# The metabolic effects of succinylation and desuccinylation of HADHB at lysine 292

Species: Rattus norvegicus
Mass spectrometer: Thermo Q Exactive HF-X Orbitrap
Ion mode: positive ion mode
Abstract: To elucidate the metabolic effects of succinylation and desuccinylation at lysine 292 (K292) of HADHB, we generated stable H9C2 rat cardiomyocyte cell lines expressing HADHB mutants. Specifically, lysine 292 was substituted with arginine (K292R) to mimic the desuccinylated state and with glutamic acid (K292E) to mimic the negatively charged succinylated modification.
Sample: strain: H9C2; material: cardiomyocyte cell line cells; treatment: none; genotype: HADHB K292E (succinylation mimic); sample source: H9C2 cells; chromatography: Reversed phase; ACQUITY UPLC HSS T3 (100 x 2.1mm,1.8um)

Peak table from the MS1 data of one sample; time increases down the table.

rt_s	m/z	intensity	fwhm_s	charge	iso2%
84	359.6941	2.6e6	5	-	-
85	285.0827	2.6e6	5	-	-
85	166.1207	1.6e6	5	-	-
85	97.0290	8.9e5	17	-	-
86	429.6826	2.1e6	8	2	-
86	656.2849	1.5e6	5	-	-
86	231.0833	1.5e6	12	-	-
86	243.4810	1.4e6	15	-	-
86	189.0525	1.3e6	6	-	-
86	187.1073	1.0e6	8	-	-
86	263.0690	9.4e5	7	-	-
87	151.0969	6.5e6	9	-	-
87	168.1233	2.7e6	8	-	-
87	210.1286	1.4e6	25	-	-
87	260.1390	1.4e6	8	-	-
87	286.7904	9.4e6	8	3	-
87	208.0052	2.4e6	28	-	-
87	129.1277	2.3e6	125	-	-
87	123.1170	1.2e6	55	-	-
87	174.9536	1.2e6	29	-	-
87	447.3464	8.7e5	14	-	-
88	80.0500	1.0e7	32	-	-
88	162.0583	8.3e6	11	-	-
88	234.9570	3.9e6	34	-	-
89	102.5359	1.2e6	24	-	-
89	227.0458	1.0e6	8	-	-
90	378.1329	3.1e6	17	-	-
90	389.1307	2.6e6	8	-	-
90	247.1289	1.4e6	20	-	-
90	158.0126	1.1e6	55	-	-
90	85.0766	1.1e6	9	-	-
90	187.1441	1.0e6	19	-	-
90	200.8065	9.7e5	11	-	-
90	310.1131	9.1e5	18	-	-
90	89.5071	5.3e6	37	-	-
90	113.9639	4.2e6	67	-	-
90	99.5126	1.8e6	40	-	-
90	249.1261	1.2e6	13	-	-
90	119.0353	1.0e6	11	-	-
91	290.0852	3.4e6	8	-	-
91	161.0185	2.3e6	9	-	-
91	150.0550	1.3e6	10	-	-
91	214.6471	9.9e5	10	-	-
91	433.5319	8.8e5	4	-	-
92	215.6423	1.2e6	10	-	-
92	608.0886	8.8e5	16	-	-
93	262.6389	1.1e6	13	-	-
93	116.0531	4.6e6	12	-	-
93	215.0485	1.8e6	34	-	-
93	130.1592	9.3e5	6	-	-
94	90.0918	2.7e6	61	-	-
94	196.0038	1.9e6	50	-	-
94	109.5218	1.1e6	18	-	-
94	215.1262	8.9e5	14	-	-
95	90.5265	6.9e6	88	-	-
95	219.1745	9.4e5	18	-	-
96	238.8257	1.2e6	19	-	-
97	113.0965	1.2e6	28	-	-
97	446.1200	1.1e6	31	-	-
97	83.0861	1.0e6	22	-	-
98	224.1281	3.1e6	249	-	-
98	100.1126	3.0e6	9	-	-
98	94.1039	1.9e6	18	-	-
98	139.9879	1.2e6	28	-	-
99	591.9817	3.1e6	53	-	-
99	207.6389	1.9e6	19	-	-
99	85.0653	1.5e6	39	-	-
99	81.0534	9.4e5	7	-	-
99	115.9645	8.8e5	20	-	-
99	252.1097	4.7e6	7	-	-
99	611.1830	1.1e6	19	-	-
99	128.1072	1.0e6	10	-	-
99	164.0297	9.9e5	24	-	-
99	163.1411	9.5e5	16	-	-
99	104.0427	8.8e5	6	-	-
100	164.0736	7.0e6	12	-	-
100	166.0558	1.6e6	5	-	-
100	99.5317	1.4e6	53	-	-
100	357.2606	1.1e6	27	-	-
100	131.0541	1.0e6	6	-	-
100	102.6140	9.1e5	8	-	-
101	186.0340	6.7e6	70	-	-
101	130.0864	3.5e6	23	-	-
101	173.9847	3.4e6	46	-	-
101	195.0052	3.0e6	75	-	-
101	164.0422	2.2e6	69	-	-
101	233.1500	2.1e6	16	-	-
101	103.0583	2.0e6	30	-	-
101	186.0758	1.4e6	15	-	-
101	610.1785	1.3e6	10	-	-
101	149.0160	1.1e6	12	-	-
101	308.2791	9.6e5	20	-	-
102	138.0915	4.8e6	14	-	-
102	214.9876	3.5e6	58	-	-
102	204.0865	2.8e6	10	-	-
102	258.1634	2.8e6	11	2	-
102	140.0021	2.5e6	91	-	-
102	161.0807	1.2e6	28	-	-
102	161.0959	1.1e6	20	-	-
102	214.0890	1.0e6	16	-	-
102	181.1224	9.9e5	52	-	-
102	272.1104	2.8e6	7	-	-
102	121.0786	2.7e6	8	-	-
102	77.0392	2.2e6	4	-	-
102	148.0756	1.4e6	10	-	-
102	79.0549	1.3e6	13	-	-
102	266.7933	9.8e5	6	-	-
102	204.0439	9.3e5	8	-	-
103	250.1283	2.6e6	9	-	-
103	134.0270	2.3e6	9	-	-
103	190.0863	1.6e6	9	-	-
103	226.0238	1.6e6	8	-	-
103	165.5288	1.6e6	8	-	-
103	203.0895	1.5e6	10	-	-
103	88.1127	1.1e6	21	-	-
103	172.0964	1.0e6	9	-	-
103	106.0655	9.1e5	34	-	-
104	121.0650	3.5e6	14	-	-
104	119.0734	3.1e6	8	-	-
104	105.0703	2.5e6	13	-	-
104	99.0445	2.4e6	56	-	-
104	330.0090	1.6e6	14	-	-
104	242.1179	1.3e6	11	-	-
104	280.0274	1.2e6	10	-	-
104	300.8455	1.2e6	9	-	-
104	89.0796	1.1e6	49	-	-
104	163.1243	1.0e6	22	-	-
105	91.0548	9.4e6	10	1	-
105	144.0805	6.7e6	8	1	-
105	185.0489	5.0e6	9	-	-
105	93.0704	4.7e6	10	-	-
105	209.0920	1.9e6	11	-	-
105	207.1130	1.8e6	5	-	-
105	88.0221	1.8e6	12	-	-
105	200.8064	1.8e6	9	-	-
105	309.8711	1.7e6	16	3	-
105	260.1605	1.6e6	10	-	-
105	230.6476	1.4e6	5	-	-
105	115.0391	1.1e6	43	-	-
105	112.8959	1.1e6	29	-	-
105	328.0108	9.1e5	32	-	-
105	204.2269	2.0e6	13	-	-
105	166.6468	1.2e6	8	-	-
105	102.6140	1.2e6	16	-	-
105	113.1158	1.1e6	19	-	-
105	83.0498	1.0e6	62	-	-
106	438.9012	4.4e6	7	3	-
106	300.5117	2.0e6	7	-	-
106	94.1040	2.0e6	33	-	-
106	633.7860	1.8e6	9	2	-
106	237.0866	1.2e6	5	-	-
106	156.0767	9.9e5	13	-	-
107	122.0968	9.0e6	28	-	-
107	183.0807	7.0e6	65	-	-
107	620.9344	5.6e6	58	-	-
107	280.1628	3.3e6	137	-	-
107	150.0269	3.1e6	70	-	-
107	329.4277	3.0e6	6	-	-
107	238.1655	2.3e6	16	-	-
107	129.0546	1.9e6	46	-	-
107	259.0927	1.6e6	8	-	-
107	529.9816	1.3e6	35	-	-
107	217.1801	1.0e6	28	-	-
107	153.9787	9.9e5	8	-	-
107	593.1573	9.6e5	16	-	-
107	288.8291	9.4e5	4	-	-
107	96.0452	9.1e5	15	-	-
108	127.0502	3.9e6	9	-	-
108	301.6883	2.2e6	9	-	-
108	236.1684	1.8e6	10	-	-
108	344.5336	1.8e6	12	-	-
108	355.0703	1.6e6	40	-	-
108	181.9929	1.4e6	52	-	-
108	157.0471	1.3e6	13	-	-
108	175.0963	8.9e5	11	-	-
108	139.4972	8.8e5	14	-	-
108	201.4613	7.9e6	10	3	-
108	102.6173	5.5e6	43	-	-
108	232.6553	1.6e6	4	-	-
108	286.5064	1.5e6	5	-	-
108	225.1494	1.2e6	9	-	-
108	189.1122	9.6e5	4	-	-
109	280.1287	2.4e6	10	-	-
109	85.5908	2.0e6	43	-	-
109	137.0711	9.6e5	10	-	-
109	100.9887	9.2e5	9	-	-
110	212.1184	9.7e6	7	3	-
110	343.8654	8.7e6	10	3	-
110	252.1545	1.4e6	9	-	-
110	268.9981	1.3e6	24	-	-
111	104.9929	8.8e6	61	-	-
111	271.6676	8.4e6	6	2	-
111	317.6748	3.0e6	6	1	-
111	497.2583	2.1e6	5	2	-
111	310.8551	1.9e6	4	-	-
111	536.1650	1.8e6	69	-	-
111	219.1103	1.8e6	7	-	-
111	290.6450	1.6e6	5	-	-
111	109.0453	1.5e6	13	-	-
111	542.3286	1.4e6	4	-	-
111	253.1182	1.1e6	17	-	-
111	455.7721	1.1e6	4	-	-
111	161.0811	1.1e6	16	-	-
111	187.0647	1.1e6	20	-	-
111	187.1442	8.9e5	6	-	-
111	508.0049	5.2e6	52	-	-
111	265.1535	2.1e6	5	-	-
111	331.8413	2.0e6	4	-	-
111	177.1021	1.5e6	13	-	-
111	387.6992	1.4e6	6	-	-
111	324.1984	1.2e6	8	-	-
111	111.0919	1.1e6	19	-	-
111	225.1325	9.9e5	4	-	-
111	350.9866	9.9e5	17	-	-
111	333.1723	9.8e5	4	-	-
111	621.9391	9.8e5	21	-	-
111	275.4326	9.0e5	8	-	-
112	304.1829	7.1e6	6	3	-
112	337.5405	2.8e6	4	-	-
112	277.1497	2.6e6	13	-	-
112	251.1411	1.8e6	5	-	-
112	180.1174	1.7e6	6	-	-
112	305.5222	1.0e6	10	-	-
113	329.1993	2.1e6	5	2	-
113	383.9778	1.4e6	5	-	-
113	273.1685	1.3e6	9	-	-
113	235.4868	1.1e6	10	-	-
113	365.7083	9.0e5	4	-	-
113	262.1732	2.6e6	5	3	-
113	401.2128	2.5e6	4	3	-
113	428.7262	2.0e6	5	-	-
113	216.6448	1.8e6	7	-	-
113	286.4943	1.4e6	3	-	-
113	229.3937	9.5e5	6	-	-
113	359.2107	9.4e5	4	-	-
113	336.1952	9.3e5	5	-	-
114	396.0907	6.0e6	13	1	-
114	253.1440	5.1e6	6	2	-
114	257.1604	4.6e6	5	-	-
114	186.9951	2.3e6	58	-	-
114	419.2423	1.8e6	3	-	-
114	384.2289	1.7e6	3	-	-
114	390.2289	1.5e6	5	3	-
114	98.0606	1.1e6	72	-	-
114	231.0838	9.3e5	9	-	-
115	310.1765	2.2e6	7	3	-
115	235.8098	1.9e6	7	-	-
115	397.1788	1.2e6	10	-	-
115	175.0864	1.1e6	7	-	-
116	208.6472	4.6e6	7	2	-
116	195.1145	3.3e6	6	2	-
116	261.1439	2.9e6	8	-	-
116	257.6614	2.7e6	7	-	-
116	529.2689	2.5e6	4	3	-
116	208.7897	2.3e6	8	-	-
116	257.4089	2.3e6	7	-	-
116	231.2065	1.7e6	8	-	-
116	291.6850	1.6e6	5	-	-
116	380.8753	1.5e6	5	-	-
116	234.0799	1.4e6	9	-	-
117	100.0760	8.8e6	17	1	-
117	478.7850	2.3e6	3	-	-
117	312.6804	1.7e6	6	-	-
117	223.1073	1.5e6	7	-	-
117	276.1632	1.3e6	4	-	-
117	242.1862	1.3e6	9	-	-
117	206.1330	9.6e5	4	-	-
117	497.1145	9.0e5	10	-	-
117	379.3049	8.7e5	23	-	-
117	534.6171	5.0e6	4	3	-
117	354.0779	2.3e6	9	-	-
117	188.0987	1.3e6	7	-	-
117	186.1320	9.4e5	5	-	-
118	434.2205	1.0e7	4	2	-
118	146.1173	5.8e6	9	-	-
118	412.7127	4.4e6	4	-	-
118	412.4651	4.1e6	4	2	-
118	578.6278	2.4e6	4	3	-
118	434.9737	1.8e6	6	-	-
118	357.0975	1.4e6	11	-	-
118	344.5817	1.1e6	6	-	-
118	179.0702	9.9e5	4	-	-
118	296.5103	9.3e5	4	-	-
118	173.1282	9.0e5	13	-	-
119	196.0970	9.7e6	5	1	-
119	434.4732	9.1e6	4	-	-
119	184.0971	6.1e6	8	-	-
119	461.2104	5.3e6	7	1	-
119	136.0758	2.8e6	11	-	-
119	258.0746	2.4e6	9	-	-
119	688.1544	2.1e6	8	-	-
119	294.9155	1.8e6	5	-	-
119	428.7490	1.7e6	5	-	-
119	341.8446	1.6e6	6	3	-
119	282.1188	1.1e6	5	-	-
119	416.8998	1.1e6	5	3	-
120	232.1542	6.0e6	11	-	-
120	233.0781	3.3e6	8	-	-
120	212.1497	3.1e6	6	-	-
120	178.5488	2.7e6	7	-	-
120	294.6648	2.2e6	8	-	-
120	512.7684	1.6e6	7	-	-
120	529.2893	1.6e6	6	-	-
120	221.6546	1.3e6	5	-	-
120	233.8289	1.0e6	16	-	-
121	307.5160	3.5e6	4	3	-
121	230.6425	2.8e6	8	2	-
121	264.0814	2.6e6	8	-	-
121	433.9006	1.9e6	4	-	-
121	170.5623	1.8e6	8	-	-
121	247.1287	1.5e6	14	-	-
121	267.1465	1.3e6	14	-	-
121	339.0562	1.2e6	6	-	-
121	481.2052	1.2e6	8	-	-
121	239.0899	1.1e6	21	-	-
121	712.2870	1.1e6	4	-	-
121	362.0585	1.1e6	11	-	-
121	245.1550	1.0e6	9	-	-
121	153.0111	1.0e6	19	-	-
121	509.0077	8.8e5	18	-	-
122	224.6316	3.1e6	6	2	-
122	245.0958	2.2e6	14	-	-
122	496.0153	1.8e6	7	-	-
122	158.0353	1.6e6	9	-	-
122	244.8190	1.2e6	5	-	-
122	315.0635	1.1e6	7	-	-
122	372.0130	1.1e6	8	-	-
122	261.8090	1.1e6	4	3	-
122	280.6616	9.9e5	4	-	-
123	392.2096	9.0e6	5	2	-
123	305.1826	4.0e6	4	3	-
123	223.6339	2.3e6	5	-	-
123	194.0379	1.7e6	5	-	-
123	508.2834	1.5e6	4	-	-
123	152.9948	9.0e5	25	-	-
123	496.2648	2.5e6	6	-	-
123	512.2717	2.1e6	4	-	-
123	187.0946	1.9e6	9	-	-
123	512.5208	1.6e6	5	-	-
123	271.1370	1.2e6	9	-	-
123	365.8265	8.7e5	3	-	-
124	206.1331	4.6e6	5	3	-
124	307.1714	2.3e6	5	3	-
124	351.1987	1.5e6	5	-	-
124	308.6951	1.1e6	7	-	-
124	270.1930	1.1e6	8	-	-
124	343.1981	1.1e6	7	-	-
124	289.6555	1.1e6	5	-	-
125	298.4967	2.8e6	3	3	-
125	309.6633	2.5e6	5	-	-
125	354.5357	2.2e6	7	3	-
125	275.1811	1.2e6	25	-	-
125	444.2441	1.2e6	8	-	-
125	190.6179	1.1e6	5	-	-
126	407.2279	5.2e6	4	2	-
126	260.1576	3.8e6	3	-	-
126	390.2185	3.5e6	5	2	-
126	233.1495	2.6e6	8	-	-
126	444.5821	2.4e6	4	-	-
126	186.4673	2.0e6	9	-	-
126	543.1901	1.7e6	6	-	-
126	321.1835	1.4e6	6	2	-
126	425.9993	1.3e6	5	-	-
126	474.7498	1.1e6	3	-	-
126	332.9311	1.0e6	6	-	-
126	645.2702	1.0e6	4	-	-
126	113.0171	9.0e5	8	-	-
126	316.8348	5.5e6	5	3	-
126	274.0918	5.3e6	6	-	-
126	292.1025	3.4e6	6	-	-
126	279.1960	2.9e6	7	2	-
126	578.3022	2.4e6	7	-	-
126	197.4599	1.9e6	10	-	-
126	330.2081	1.3e6	5	-	-
126	300.1903	1.0e6	12	-	-
127	516.2284	9.0e6	6	2	-
127	391.2323	8.0e6	5	2	-
127	504.2654	4.0e6	6	2	-
127	186.1361	3.7e6	5	-	-
127	336.5136	3.7e6	5	3	-
127	260.4803	3.6e6	4	3	-
127	740.3563	3.5e6	5	-	-
127	350.1938	2.5e6	6	-	-
127	353.4457	1.1e6	5	-	-
128	203.1393	8.4e6	8	-	-
128	716.3065	6.4e6	5	1	-
128	539.2913	4.4e6	5	3	-
128	346.5442	3.2e6	4	3	-
128	392.1479	3.2e6	9	-	-
128	196.1201	2.1e6	5	-	-
128	531.2740	1.8e6	5	-	-
128	286.1785	1.1e6	5	-	-
128	115.0868	1.1e6	33	-	-
128	318.6894	1.1e6	11	-	-
129	329.5021	2.2e6	3	-	-
129	472.1570	1.3e6	6	-	-
129	298.9243	1.1e6	16	-	-
129	382.2058	1.0e6	5	-	-
129	254.4855	5.5e6	5	3	-
129	328.8636	2.7e6	4	3	-
